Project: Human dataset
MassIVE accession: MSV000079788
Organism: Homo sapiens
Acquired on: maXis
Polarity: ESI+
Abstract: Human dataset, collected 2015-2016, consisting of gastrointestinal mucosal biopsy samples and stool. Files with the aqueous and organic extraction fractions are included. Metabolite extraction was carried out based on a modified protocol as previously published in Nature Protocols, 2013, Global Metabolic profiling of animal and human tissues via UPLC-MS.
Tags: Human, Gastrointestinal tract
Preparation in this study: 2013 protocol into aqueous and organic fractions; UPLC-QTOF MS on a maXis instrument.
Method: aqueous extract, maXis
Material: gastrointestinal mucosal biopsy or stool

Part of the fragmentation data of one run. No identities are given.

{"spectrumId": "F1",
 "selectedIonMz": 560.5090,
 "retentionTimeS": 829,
 "ms2": [[560.510, 100], [558.304, 7], [557.496, 6], [557.463, 5], [553.869, 11], [531.312, 6], [526.184, 7], [518.425, 7], [502.513, 5], [475.284, 13], [455.050, 6], [446.378, 5], [443.175, 6], [409.413, 6], [395.244, 8], [381.153, 5], [373.224, 5], [364.747, 6], [355.232, 6], [335.260, 7], [327.233, 6], [295.135, 5], [286.108, 7], [267.195, 5], [259.243, 7], [232.177, 7], [226.948, 6], [214.994, 7], [211.081, 7], [209.029, 6], [196.865, 6], [192.122, 6], [170.077, 8], [124.092, 6], [118.872, 7], [115.090, 7]]}

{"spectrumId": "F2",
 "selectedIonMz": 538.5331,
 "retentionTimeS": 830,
 "ms2": [[520.525, 3], [283.290, 5], [282.287, 15], [265.279, 18], [264.276, 100], [252.275, 13]]}

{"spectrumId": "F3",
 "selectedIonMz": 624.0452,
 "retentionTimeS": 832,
 "ms2": [[622.041, 100], [558.026, 5], [540.014, 12], [477.996, 7], [393.979, 4]]}

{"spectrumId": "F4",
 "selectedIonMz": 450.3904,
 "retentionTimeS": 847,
 "ms2": [[450.389, 100], [448.370, 7], [448.334, 5], [448.269, 12], [447.265, 5], [447.123, 5], [433.236, 4], [411.135, 5], [407.090, 5], [393.276, 6], [379.307, 7], [378.297, 7], [357.213, 5], [342.174, 5], [340.291, 5], [334.061, 6], [331.161, 5], [323.240, 5], [322.276, 8], [321.231, 9], [313.114, 4], [302.129, 6], [285.803, 5], [279.099, 5], [276.911, 5], [272.156, 5], [266.022, 4], [257.179, 5], [184.886, 8], [177.049, 6], [176.057, 5], [170.045, 7], [143.887, 6], [134.096, 8], [107.958, 7], [95.087, 7]]}

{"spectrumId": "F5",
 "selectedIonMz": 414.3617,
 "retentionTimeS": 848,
 "ms2": [[414.359, 100], [404.207, 6], [398.473, 10], [396.274, 5], [395.287, 7], [377.173, 5], [371.237, 18], [355.187, 6], [346.948, 9], [344.199, 6], [339.140, 6], [328.226, 6], [324.108, 5], [301.136, 6], [299.182, 7], [291.262, 8], [284.128, 6], [252.760, 7], [235.098, 10], [220.000, 9], [214.041, 7], [195.115, 7], [191.068, 6], [190.895, 6], [190.039, 6], [189.038, 6], [189.010, 7], [186.956, 7], [184.980, 7], [176.058, 8], [174.027, 7], [162.044, 5], [160.035, 5], [101.063, 7], [95.084, 12], [58.007, 7]]}

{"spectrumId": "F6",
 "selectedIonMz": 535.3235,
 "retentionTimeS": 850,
 "ms2": [[535.324, 100], [533.483, 14], [533.419, 13], [533.371, 13], [532.407, 14], [479.259, 12], [378.192, 12], [354.991, 10], [353.233, 12], [349.782, 14], [343.224, 11], [327.221, 11], [309.136, 10], [300.130, 14], [299.328, 16], [286.743, 14], [284.817, 10], [282.281, 10], [281.302, 12], [269.060, 13], [264.268, 32], [257.103, 16], [256.271, 11], [250.079, 10], [235.130, 12], [230.985, 11], [213.011, 11], [206.902, 11], [201.057, 10], [198.011, 12], [184.891, 19], [176.068, 11], [175.020, 10], [172.113, 14], [158.960, 10], [138.908, 22]]}

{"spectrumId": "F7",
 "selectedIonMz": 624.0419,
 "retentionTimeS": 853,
 "ms2": [[624.043, 4], [622.039, 100], [558.028, 4], [540.014, 17], [477.997, 5], [415.979, 4]]}

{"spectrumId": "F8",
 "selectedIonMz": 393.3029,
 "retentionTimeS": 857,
 "ms2": [[393.304, 100], [391.212, 28], [391.183, 19], [347.256, 12], [340.158, 15], [337.144, 13], [322.258, 14], [308.257, 12], [305.092, 13], [281.175, 38], [260.101, 13], [255.069, 19], [245.003, 18], [240.121, 15], [231.123, 19], [217.036, 13], [215.061, 14], [213.060, 14], [199.010, 17], [189.109, 12], [188.980, 13], [185.122, 15], [184.895, 16], [170.991, 14], [168.035, 12], [158.969, 17], [151.013, 12], [140.905, 12], [137.083, 12], [135.103, 16], [134.098, 41], [131.001, 12], [120.987, 12], [110.054, 14], [107.968, 17], [95.086, 18]]}

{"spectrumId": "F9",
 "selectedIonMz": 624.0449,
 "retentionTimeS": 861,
 "ms2": [[622.038, 100], [558.021, 4], [540.013, 13], [477.997, 5], [455.995, 3]]}

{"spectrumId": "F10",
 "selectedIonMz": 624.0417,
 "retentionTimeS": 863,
 "ms2": [[622.038, 100], [558.024, 6], [540.014, 17], [477.995, 7], [476.001, 4], [415.981, 4], [393.977, 4]]}

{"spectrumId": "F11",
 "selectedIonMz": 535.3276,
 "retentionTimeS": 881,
 "ms2": [[535.328, 100], [532.504, 12], [532.445, 12], [532.385, 11], [523.270, 13], [521.085, 13], [517.448, 12], [517.163, 13], [471.806, 12], [469.215, 13], [465.266, 14], [395.300, 14], [375.189, 18], [367.117, 14], [365.158, 12], [359.053, 13], [343.225, 22], [337.927, 11], [320.861, 13], [299.062, 13], [294.947, 15], [283.121, 12], [282.275, 14], [271.130, 11], [257.917, 12], [230.983, 11], [198.124, 16], [179.124, 11], [176.064, 41], [164.031, 13], [162.054, 11], [161.020, 11], [158.963, 13], [147.999, 14], [139.101, 11], [123.008, 11]]}

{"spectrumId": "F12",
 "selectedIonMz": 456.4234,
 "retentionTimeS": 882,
 "ms2": [[456.423, 100], [454.439, 8], [433.876, 6], [430.149, 5], [420.852, 9], [417.207, 6], [415.213, 5], [412.854, 8], [410.855, 9], [406.158, 6], [399.289, 5], [399.205, 7], [387.728, 6], [371.230, 6], [353.089, 6], [341.234, 6], [338.990, 5], [326.981, 5], [326.230, 7], [323.222, 5], [315.194, 5], [304.129, 6], [293.212, 6], [291.072, 5], [271.198, 7], [251.084, 5], [226.946, 5], [219.999, 5], [191.113, 7], [183.901, 6], [177.012, 5], [175.029, 6], [163.115, 5], [162.054, 7], [161.012, 8], [151.862, 5]]}

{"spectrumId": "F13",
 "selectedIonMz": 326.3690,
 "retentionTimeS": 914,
 "ms2": [[326.366, 100], [311.049, 7], [310.113, 6], [282.282, 7], [272.139, 9], [266.252, 5], [264.119, 6], [261.098, 11], [251.911, 8], [248.061, 7], [243.875, 7], [238.875, 8], [233.897, 7], [228.886, 10], [223.957, 10], [222.858, 14], [221.868, 7], [219.070, 10], [212.868, 9], [209.132, 10], [206.011, 7], [190.897, 7], [190.009, 5], [187.985, 7], [187.213, 6], [186.213, 25], [160.116, 9], [158.957, 16], [156.982, 11], [155.073, 7], [130.069, 8], [128.956, 6], [115.959, 8], [106.980, 7], [102.091, 11]]}

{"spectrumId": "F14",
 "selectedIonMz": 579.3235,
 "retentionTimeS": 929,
 "ms2": [[579.325, 100], [577.359, 17], [576.384, 10], [549.262, 10], [518.173, 12], [508.185, 8], [477.243, 7], [469.351, 7], [453.181, 9], [443.122, 7], [410.175, 7], [409.171, 16], [373.215, 23], [359.148, 6], [331.130, 7], [327.213, 21], [326.157, 12], [316.130, 12], [312.662, 7], [312.107, 8], [309.025, 7], [306.928, 7], [281.010, 9], [247.109, 9], [245.051, 13], [217.079, 11], [214.102, 8], [210.044, 6], [197.127, 11], [181.940, 7], [158.961, 8], [150.989, 12], [147.000, 14], [134.021, 10], [121.092, 10], [106.021, 7]]}

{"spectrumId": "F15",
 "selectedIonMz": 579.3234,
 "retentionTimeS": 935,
 "ms2": [[579.323, 100], [577.349, 24], [538.174, 8], [535.250, 7], [533.283, 8], [508.282, 8], [493.221, 12], [409.203, 8], [409.169, 11], [406.918, 7], [373.228, 9], [369.057, 8], [367.135, 10], [346.957, 8], [327.210, 16], [319.030, 7], [315.172, 9], [291.861, 8], [274.042, 7], [257.001, 11], [244.970, 10], [228.086, 8], [227.060, 10], [222.024, 7], [219.054, 13], [202.988, 9], [199.082, 9], [177.098, 8], [176.057, 7], [158.954, 15]]}

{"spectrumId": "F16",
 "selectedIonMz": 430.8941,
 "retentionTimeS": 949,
 "ms2": [[429.310, 12], [429.223, 13], [428.410, 7], [400.242, 9], [393.278, 7], [389.307, 7], [386.145, 7], [385.278, 9], [377.155, 8], [371.196, 10], [365.227, 9], [344.220, 6], [328.217, 9], [327.206, 7], [315.177, 10], [311.286, 8], [295.257, 7], [295.081, 9], [294.928, 17], [294.196, 8], [294.066, 8], [269.139, 8], [235.003, 7], [231.939, 9], [226.939, 22], [176.057, 9], [171.025, 8], [165.155, 8], [162.991, 11], [162.039, 9], [161.840, 12], [161.068, 9], [158.955, 100], [150.125, 10], [108.092, 15], [102.047, 12]]}

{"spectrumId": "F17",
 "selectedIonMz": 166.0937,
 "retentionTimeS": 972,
 "ms2": [[166.097, 8], [151.104, 4], [148.078, 5], [147.088, 9], [135.108, 5], [135.080, 4], [133.959, 4], [133.070, 5], [132.080, 4], [125.086, 11], [124.084, 100], [123.076, 6], [120.081, 5], [118.060, 3], [109.074, 11], [108.900, 4], [107.058, 5], [106.070, 4], [99.103, 6], [80.004, 5], [55.984, 4]]}

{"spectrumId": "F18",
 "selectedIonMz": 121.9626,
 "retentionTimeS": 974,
 "ms2": [[121.960, 67], [120.076, 34], [107.056, 100], [106.067, 43], [105.948, 41], [103.964, 50], [93.057, 26]]}

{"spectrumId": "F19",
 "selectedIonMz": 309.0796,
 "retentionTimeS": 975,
 "ms2": [[307.266, 10], [270.050, 33], [269.058, 19], [268.053, 100], [266.209, 7], [253.025, 19], [251.030, 17], [247.033, 14], [245.037, 17], [240.003, 8], [239.002, 20], [238.011, 18], [231.007, 33], [230.009, 25], [229.008, 60], [228.012, 34], [227.954, 7], [227.029, 28], [211.998, 25], [210.996, 11], [210.002, 36], [206.011, 11], [204.012, 16], [196.981, 13], [186.987, 36], [164.088, 7], [156.958, 7], [155.957, 10], [147.080, 8], [146.960, 7], [144.974, 7], [141.968, 11], [138.989, 10], [121.961, 15], [105.046, 7], [103.952, 12]]}

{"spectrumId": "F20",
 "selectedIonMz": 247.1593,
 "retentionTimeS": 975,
 "ms2": [[189.109, 5], [165.107, 18], [149.085, 3], [148.082, 43], [125.086, 9], [124.083, 100], [107.056, 7]]}

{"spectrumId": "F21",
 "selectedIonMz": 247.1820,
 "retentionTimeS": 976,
 "ms2": [[189.127, 5], [165.123, 15], [149.098, 5], [148.096, 35], [125.097, 6], [124.094, 100], [107.067, 9]]}

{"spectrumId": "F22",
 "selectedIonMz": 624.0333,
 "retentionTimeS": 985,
 "ms2": [[622.029, 100], [558.015, 4], [540.006, 13], [477.988, 6], [475.990, 4]]}

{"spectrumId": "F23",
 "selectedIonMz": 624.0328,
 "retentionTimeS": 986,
 "ms2": [[622.029, 100], [558.016, 5], [540.006, 14], [477.988, 6], [475.993, 3], [455.986, 4], [393.969, 4]]}

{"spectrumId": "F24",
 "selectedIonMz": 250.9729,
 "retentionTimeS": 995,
 "ms2": [[249.007, 8], [244.918, 9], [244.875, 8], [243.899, 8], [243.830, 8], [242.844, 10], [230.000, 10], [227.927, 9], [223.101, 13], [207.909, 10], [204.925, 8], [203.938, 14], [201.973, 9], [200.890, 8], [196.934, 10], [190.930, 9], [185.930, 9], [184.868, 8], [180.852, 9], [174.904, 8], [172.927, 11], [170.959, 8], [169.989, 11], [158.932, 22], [151.979, 16], [145.015, 9], [144.044, 8], [133.968, 34], [127.867, 9], [124.968, 9], [117.959, 9], [115.959, 100], [114.962, 15], [108.049, 7], [97.992, 8], [96.942, 11]]}

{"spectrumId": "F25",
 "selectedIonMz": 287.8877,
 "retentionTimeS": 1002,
 "ms2": [[254.886, 13], [253.886, 12], [248.900, 11], [245.907, 13], [244.004, 13], [237.913, 20], [226.892, 33], [219.897, 24], [208.884, 34], [205.856, 13], [204.886, 16], [202.876, 27], [201.886, 17], [200.867, 47], [197.892, 33], [192.910, 26], [192.880, 16], [190.872, 99], [188.917, 12], [188.875, 23], [186.921, 12], [180.883, 20], [178.892, 13], [174.900, 22], [173.859, 14], [172.861, 100], [162.875, 11], [157.895, 18], [156.889, 20], [144.867, 17], [131.971, 16], [128.891, 13], [127.883, 18], [113.965, 12], [108.987, 12], [84.958, 12]]}

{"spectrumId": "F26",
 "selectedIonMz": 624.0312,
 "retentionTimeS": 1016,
 "ms2": [[622.029, 100], [558.014, 5], [540.005, 13], [477.988, 5], [475.992, 4], [393.970, 4]]}

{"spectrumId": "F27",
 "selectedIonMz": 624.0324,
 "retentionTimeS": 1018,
 "ms2": [[622.029, 100], [558.015, 4], [540.005, 13], [477.988, 5]]}

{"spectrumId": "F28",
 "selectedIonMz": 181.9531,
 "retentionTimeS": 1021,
 "ms2": [[169.923, 6], [159.971, 22], [154.992, 5], [152.061, 5], [142.946, 5], [141.960, 31], [140.950, 5], [139.967, 8], [137.964, 5], [136.955, 5], [132.976, 6], [131.972, 5], [126.972, 5], [125.983, 7], [118.945, 23], [117.943, 5], [116.971, 8], [116.946, 6], [115.974, 7], [114.946, 6], [113.965, 27], [111.972, 12], [108.962, 11], [104.942, 5], [101.951, 6], [100.933, 33], [99.967, 5], [99.934, 11], [98.972, 17], [98.940, 6], [97.969, 100], [96.967, 7], [96.940, 13], [95.993, 6], [95.974, 7], [64.993, 5]]}
